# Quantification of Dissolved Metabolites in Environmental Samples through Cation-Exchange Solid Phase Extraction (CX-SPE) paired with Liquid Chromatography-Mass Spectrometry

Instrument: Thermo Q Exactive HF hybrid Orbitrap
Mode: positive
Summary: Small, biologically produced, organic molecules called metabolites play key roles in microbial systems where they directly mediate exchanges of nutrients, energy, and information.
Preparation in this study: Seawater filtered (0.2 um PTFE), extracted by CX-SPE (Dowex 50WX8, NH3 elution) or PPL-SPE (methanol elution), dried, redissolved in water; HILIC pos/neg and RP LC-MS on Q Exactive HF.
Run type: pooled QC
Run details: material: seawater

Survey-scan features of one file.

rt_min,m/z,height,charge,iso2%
6.20,84.045,5.8e4,-,-
6.20,212.898,2.3e4,-,-
6.20,120.056,2.2e4,-,-
6.20,227.665,2.0e4,-,-
6.20,256.264,1.9e4,-,-
6.22,161.096,2.0e4,-,-
6.23,102.055,5.6e4,-,-
6.23,222.113,3.2e4,-,-
6.23,182.118,2.5e4,-,-
6.23,288.144,2.3e4,-,-
6.23,179.118,2.0e4,-,-
6.25,167.118,2.1e4,-,-
6.25,243.134,2.0e4,-,-
6.25,107.967,1.7e4,-,-
6.27,105.045,1.5e5,-,-
6.27,166.050,2.9e4,-,-
6.27,340.123,2.7e4,-,-
6.27,680.995,2.1e4,-,-
6.27,240.142,2.0e4,-,-
6.27,299.160,2.0e4,-,-
6.27,421.174,2.0e4,-,-
6.27,318.301,1.8e4,-,-
6.27,195.088,1.7e4,-,-
6.28,162.055,2.3e4,-,-
6.28,344.228,1.8e4,-,-
6.30,142.123,2.8e4,-,-
6.31,82.946,1.8e4,-,-
6.33,148.060,2.8e4,-,-
6.33,255.207,2.2e4,-,-
6.33,108.081,2.1e4,-,-
6.33,152.118,1.7e4,-,-
6.34,339.264,2.0e4,-,-
6.34,398.374,1.8e4,-,-
6.34,85.040,1.7e4,-,-
6.36,474.145,3.6e4,-,-
6.36,258.243,1.8e4,-,-
6.36,277.155,1.6e4,-,-
6.38,195.027,9.9e4,-,-
6.38,126.078,3.4e4,-,-
6.38,135.044,3.0e4,-,-
